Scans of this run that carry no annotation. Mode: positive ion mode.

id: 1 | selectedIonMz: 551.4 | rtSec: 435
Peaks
64.2|228 111.0|289 115.1|194 143.0|222 161.2|272
162.9|233 171.1|239 172.5|255 180.9|216 188.9|239
189.0|189 201.2|183 219.1|250 219.1|322 220.9|439
237.1|178 240.9|150 256.2|278 269.9|178 287.2|155
322.8|178 346.2|144 367.1|250 396.3|255 419.3|178
445.6|178 465.2|172 465.3|194 492.3|189 519.3|150
548.7|328 549.4|155 549.7|194 551.4|999 551.4|272
551.6|172

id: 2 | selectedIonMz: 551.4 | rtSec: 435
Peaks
88.9|111 107.5|82 109.1|131 116.0|88 119.1|86
127.0|94 145.6|102 154.6|94 155.1|92 156.1|165
170.1|92 171.1|102 184.1|109 186.1|127 192.1|102
199.1|189 200.1|135 211.1|123 215.0|107 220.9|100
237.3|94 243.1|86 248.9|86 259.1|86 279.1|131
287.1|147 303.2|88 305.6|84 315.2|100 317.6|86
357.2|90 379.3|105 425.2|127 465.2|96 466.2|117
551.4|999

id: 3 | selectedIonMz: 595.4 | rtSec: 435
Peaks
62.7|136 111.0|151 130.0|116 142.1|109 155.1|92
156.1|124 179.1|143 183.1|96 199.1|109 202.1|96
215.1|109 216.9|99 224.1|87 227.1|129 241.1|94
246.1|119 273.1|121 275.7|111 284.3|136 331.2|104
347.2|134 349.0|89 370.2|89 370.9|124 373.2|96
380.8|94 396.2|92 434.1|89 476.8|94 509.3|114
510.3|89 523.3|114 563.9|116 590.4|92 595.4|999
595.5|317

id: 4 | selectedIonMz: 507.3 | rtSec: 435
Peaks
48.8|238 108.2|271 127.0|218 140.1|298 175.0|384
221.1|245 222.9|298 240.9|192 243.1|245 244.0|284
252.2|258 255.1|284 262.1|232 263.1|251 276.2|238
279.1|232 281.1|205 293.3|192 293.6|245 335.2|225
340.1|172 348.2|251 371.2|245 386.3|152 391.2|185
441.3|251 447.3|212 455.2|337 460.3|265 485.1|291
494.7|185 505.2|232 505.3|139 506.9|179 507.3|900
507.3|999

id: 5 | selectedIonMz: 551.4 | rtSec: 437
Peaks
84.0|57 111.0|65 112.1|61 116.0|65 127.0|116
140.1|80 141.1|61 155.1|73 176.1|57 189.0|57
199.1|164 215.1|179 216.1|63 217.1|73 223.1|65
227.1|69 242.0|57 259.1|61 264.2|76 270.5|67
285.0|68 301.1|59 308.4|60 344.2|61 353.2|67
360.2|59 411.2|65 429.2|60 431.3|63 465.2|176
479.3|77 496.4|64 501.5|81 549.3|67 551.4|999
551.4|88

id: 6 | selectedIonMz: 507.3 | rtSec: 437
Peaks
111.0|95 123.1|55 127.0|65 155.1|69 158.1|59
159.0|70 163.2|64 171.1|70 179.5|87 188.1|92
192.1|64 215.1|85 219.2|69 230.1|74 231.6|67
272.9|55 287.2|75 289.2|89 305.8|67 315.2|95
363.9|85 372.2|69 379.9|57 381.2|85 382.2|77
417.3|65 421.2|157 422.2|65 449.3|55 463.3|89
463.3|62 477.0|114 504.3|60 504.3|55 505.3|114
507.3|999

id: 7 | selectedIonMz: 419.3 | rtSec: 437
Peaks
51.7|73 72.0|153 79.1|153 113.1|98 127.0|109
141.0|138 145.0|127 167.0|102 171.1|207 177.1|109
187.1|193 202.1|145 218.9|200 222.9|178 237.9|182
242.9|167 250.9|193 282.9|167 289.2|142 291.3|91
302.9|127 326.3|124 346.5|116 361.3|102 363.2|102
365.9|149 375.2|94 381.1|98 393.4|116 401.3|156
415.4|87 417.2|124 417.4|131 419.2|80 419.2|127
419.3|999

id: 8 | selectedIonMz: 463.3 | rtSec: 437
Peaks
50.6|62 119.5|227 127.0|358 130.0|269 156.1|358
193.1|269 199.1|351 199.6|62 237.1|103 237.8|241
288.9|214 311.2|220 318.0|234 331.2|269 337.2|200
341.9|282 361.2|152 367.3|186 374.8|90 375.9|255
377.2|358 400.2|152 438.5|207 456.1|158 459.6|269
461.3|255 461.4|76 461.6|179 463.3|999 463.4|241
463.4|386 463.5|48

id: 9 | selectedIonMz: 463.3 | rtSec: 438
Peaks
58.9|44 89.4|63 111.0|61 121.1|47 130.0|57
153.6|46 163.0|47 169.1|48 171.1|47 185.0|51
186.1|55 187.1|44 199.1|77 215.1|132 221.1|50
224.1|45 224.2|47 235.1|44 240.9|49 244.1|49
255.1|49 262.2|50 276.9|63 318.9|49 335.2|45
337.2|96 337.2|54 363.1|46 377.2|155 378.2|79
391.2|55 414.6|49 435.9|50 455.0|48 463.3|999
463.4|137

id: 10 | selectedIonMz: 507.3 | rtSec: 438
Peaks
113.7|53 127.0|117 135.1|60 151.1|53 155.1|57
155.6|46 166.1|57 171.0|45 171.1|48 195.1|52
209.8|60 217.1|66 221.1|48 253.1|46 271.2|64
276.8|49 281.9|54 282.1|50 287.2|49 312.9|66
332.7|68 333.3|48 358.0|54 363.4|78 371.2|57
407.1|62 410.3|57 421.2|97 446.3|50 454.8|65
470.2|84 487.4|58 505.3|84 505.4|46 507.2|80
507.3|999

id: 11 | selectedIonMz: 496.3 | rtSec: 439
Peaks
74.5|179 124.1|192 135.2|158 159.0|175 225.1|158
277.2|166 297.1|222 309.1|260 321.2|162 333.1|137
357.2|192 381.3|149 383.8|179 470.6|94 471.2|145
478.4|64 481.4|60 492.3|98 493.2|64 493.4|171
496.3|64 496.3|999 496.4|64 496.4|43

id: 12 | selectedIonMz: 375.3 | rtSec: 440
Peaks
96.2|240 106.0|218 146.4|229 187.1|273 192.9|307
194.1|273 208.1|190 248.1|156 249.1|586 251.5|140
253.6|318 256.8|195 281.4|151 289.1|301 291.1|223
331.2|84 332.2|229 360.1|123 369.7|39 375.0|50
375.3|999 375.3|285

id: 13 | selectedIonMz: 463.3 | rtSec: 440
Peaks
111.0|60 125.3|55 127.0|72 129.0|66 130.0|66
133.8|63 156.1|72 157.1|77 171.1|68 183.1|69
196.1|49 199.1|51 199.1|72 240.9|71 245.2|100
276.2|105 319.7|55 329.1|68 337.2|46 353.2|63
361.3|46 363.3|52 377.2|120 378.7|49 395.2|68
405.2|45 408.7|48 419.3|71 435.1|45 435.4|71
441.3|66 445.2|48 459.5|54 461.3|61 463.2|60
463.3|999

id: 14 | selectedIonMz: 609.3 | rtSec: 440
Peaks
60.7|175 115.1|145 189.2|210 219.1|220 227.0|165
231.1|205 242.9|240 264.9|215 266.2|150 273.7|205
287.1|190 291.2|165 294.2|145 305.2|130 357.2|265
357.8|185 364.3|155 391.1|125 403.2|155 403.4|130
437.3|280 452.1|290 464.8|275 512.3|180 516.8|140
548.3|185 549.4|205 581.3|225 606.4|175 606.4|185
607.3|170 607.4|155 607.5|150 609.0|245 609.3|999
609.4|275

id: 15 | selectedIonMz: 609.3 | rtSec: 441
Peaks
144.1|129 168.4|187 182.8|187 213.1|240 239.0|158
253.2|123 277.1|187 279.2|310 304.2|216 331.2|561
332.2|193 335.1|181 338.3|140 349.3|257 353.2|129
360.9|187 361.8|210 367.2|193 429.3|222 433.0|111
449.9|152 463.2|169 470.3|175 474.8|169 480.2|199
517.8|315 544.3|152 561.3|298 565.3|210 590.5|134
606.1|356 606.4|210 609.3|999

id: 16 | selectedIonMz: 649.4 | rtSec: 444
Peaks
53.1|209 69.1|166 159.0|179 174.9|154 176.1|179
227.0|162 244.9|162 250.1|171 257.1|205 272.1|235
275.2|154 277.2|158 306.9|179 312.9|162 316.5|171
349.2|188 352.9|175 413.3|158 444.3|192 447.8|222
453.2|166 489.3|188 492.8|196 516.1|162 518.4|188
572.3|171 592.4|256 612.4|205 613.4|196 625.4|166
645.7|235 646.4|166 647.4|158 647.4|230 649.5|999
649.7|166

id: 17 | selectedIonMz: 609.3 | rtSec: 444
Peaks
45.6|542 164.1|493 176.1|456 201.0|604 205.1|641
219.2|469 233.1|456 236.1|530 247.7|666 268.5|604
297.2|456 301.1|518 307.2|604 333.3|999 335.1|481
351.2|839 361.1|604 364.2|382 365.0|604 370.8|629
373.2|395 383.2|579 389.3|419 393.3|382 419.3|506
444.3|518 447.2|407 451.4|641 488.9|382 517.2|407
547.4|469 550.7|481 556.1|728 565.2|481 580.8|567
609.3|506

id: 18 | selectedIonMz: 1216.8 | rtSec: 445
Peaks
116.7|239 135.0|186 159.0|207 220.6|223 226.9|170
271.0|197 271.1|218 288.9|213 325.2|260 400.9|197
532.8|218 567.0|223 624.9|298 640.2|159 645.0|255
725.3|175 763.7|287 784.4|165 807.7|186 821.7|197
856.1|229 871.6|202 873.8|213 893.7|271 912.7|197
920.5|213 938.0|287 963.6|213 966.1|191 968.9|165
1038.7|165 1108.6|255 1112.1|175 1136.5|175 1143.6|181
1216.8|999

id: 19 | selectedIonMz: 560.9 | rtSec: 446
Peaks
151.9|236 161.1|509 178.0|618 190.3|345 220.9|472
222.9|745 225.5|291 227.0|345 240.9|636 242.8|527
263.2|672 263.2|454 286.2|745 288.9|726 308.9|618
310.0|472 310.9|836 346.2|618 349.9|472 357.2|490
357.8|291 361.3|472 369.0|799 387.2|545 391.2|999
422.8|563 446.3|690 461.3|454 463.8|618 487.3|218
493.3|745 504.3|436 513.3|618 516.1|400 543.4|436
557.5|454

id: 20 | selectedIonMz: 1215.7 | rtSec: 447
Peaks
116.1|141 135.0|248 177.1|177 227.0|150 289.0|217
312.1|177 362.9|146 380.2|239 394.2|208 419.2|177
424.9|146 465.2|177 499.2|150 598.8|141 602.7|168
612.5|146 618.3|159 632.8|243 654.7|168 671.5|150
695.3|141 709.4|225 724.3|141 763.9|310 769.2|199
808.3|181 839.0|155 907.2|146 963.4|305 965.4|150
973.2|150 1070.6|186 1150.5|252 1176.5|203 1215.7|999
1215.9|172

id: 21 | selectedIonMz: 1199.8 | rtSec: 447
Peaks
135.0|339 159.0|271 219.2|322 226.9|381 241.2|322
305.0|415 362.9|262 399.2|279 491.3|296 555.5|262
580.2|347 657.2|237 677.4|271 717.7|305 744.0|245
779.7|262 786.4|339 815.3|254 823.8|381 827.6|279
863.7|330 885.2|440 887.7|229 898.6|305 904.4|220
921.6|262 923.1|212 923.6|339 924.7|212 948.9|271
981.1|245 1005.6|262 1012.6|288 1084.1|271 1129.7|262
1199.8|999

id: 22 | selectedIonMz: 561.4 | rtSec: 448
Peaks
159.0|177 220.9|168 240.9|168 241.9|182 257.9|182
263.2|168 263.4|229 264.9|191 271.1|177 280.9|201
287.0|205 288.9|163 308.3|205 312.9|168 316.2|159
317.2|187 344.8|224 362.8|168 372.8|149 382.9|229
435.3|168 445.3|159 475.4|159 495.3|154 518.4|187
525.3|196 532.9|243 547.5|243 557.5|196 558.5|294
559.2|149 559.4|229 559.4|215 561.4|999 561.5|163
561.6|182

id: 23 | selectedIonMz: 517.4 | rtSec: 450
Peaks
97.0|77 110.6|136 121.1|118 143.0|88 149.1|83
155.1|96 176.0|134 181.1|115 193.1|120 197.1|77
209.1|91 248.9|112 261.2|93 267.1|93 281.2|93
291.2|107 291.2|134 322.9|77 349.2|112 361.2|147
362.9|102 363.2|88 402.2|88 403.2|69 404.8|75
431.8|99 447.3|80 473.4|120 475.3|107 479.3|88
497.3|104 515.4|91 515.4|102 517.4|999

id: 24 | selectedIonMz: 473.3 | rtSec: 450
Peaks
105.3|182 133.0|234 135.0|203 137.1|156 174.1|186
199.0|138 203.2|212 223.9|104 273.1|186 289.1|125
292.9|74 313.9|104 317.2|74 324.9|104 353.1|82
386.4|177 389.3|130 402.6|35 413.3|117 429.3|121
464.2|225 471.3|359 471.4|156 471.7|91 473.3|999
473.4|186 473.6|78

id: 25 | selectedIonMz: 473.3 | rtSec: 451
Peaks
142.9|148 173.1|173 185.7|140 203.6|160 214.9|197
224.9|169 242.9|201 249.1|119 263.2|99 267.1|197
273.2|193 284.9|201 305.1|132 319.1|177 325.7|160
333.2|181 340.8|115 341.1|115 349.3|189 352.1|210
362.9|123 367.0|103 383.2|136 397.8|214 413.3|136
422.8|226 423.2|119 431.3|136 440.1|169 443.3|164
451.1|132 456.2|107 467.5|177 470.4|160 471.2|144
473.3|999

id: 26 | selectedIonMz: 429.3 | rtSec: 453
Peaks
50.7|125 87.8|106 91.0|118 109.1|141 159.0|330
222.9|106 225.1|29 226.9|135 254.0|80 293.1|154
295.2|109 311.3|96 312.3|138 319.0|106 321.2|83
326.8|122 373.2|118 415.8|135 423.4|67 424.8|48
427.0|64 429.0|99 429.3|999 429.4|166 429.5|42

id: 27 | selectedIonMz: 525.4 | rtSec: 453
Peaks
91.2|156 117.1|198 123.1|172 134.0|130 139.4|245
155.1|161 159.1|88 184.9|172 215.1|182 230.9|203
241.2|172 251.2|151 261.1|78 304.9|140 313.2|104
320.9|208 321.9|120 324.9|151 346.2|203 351.2|156
357.2|172 361.2|208 443.3|78 457.3|208 481.3|140
482.3|57 484.4|270 489.3|213 492.8|198 525.3|999
525.4|172

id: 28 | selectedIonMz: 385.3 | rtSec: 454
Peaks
45.7|288 109.1|412 146.1|165 163.1|340 201.2|309
221.5|237 241.6|381 256.1|412 264.0|474 325.2|288
359.2|330 383.1|165 385.3|999 385.4|258

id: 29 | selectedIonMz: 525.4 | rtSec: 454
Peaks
109.1|203 137.1|221 193.1|136 205.1|166 219.1|144
226.9|192 237.1|122 239.4|114 241.1|114 248.1|122
248.6|184 265.2|118 313.2|181 322.9|144 349.2|103
371.2|96 409.3|184 429.3|118 436.3|147 442.4|103
450.8|74 454.3|100 461.1|81 461.7|103 467.3|114
491.3|181 496.3|177 505.3|133 523.3|107 523.4|147
523.5|114 525.3|155 525.3|999

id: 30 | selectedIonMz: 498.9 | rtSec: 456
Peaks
51.5|128 78.9|189 86.3|223 159.0|999 168.9|33
194.9|180 206.9|180 208.0|185 218.1|256 227.0|265
230.9|251 287.8|123 319.2|142 322.9|189 325.2|52
337.2|156 340.9|194 360.9|161 367.2|185 373.3|85
373.8|109 377.1|133 390.3|161 404.9|128 420.8|147
496.3|237 496.8|246

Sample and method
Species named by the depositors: Actinomyces
MS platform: maXis
Dataset: ICBG Stuffs Upload
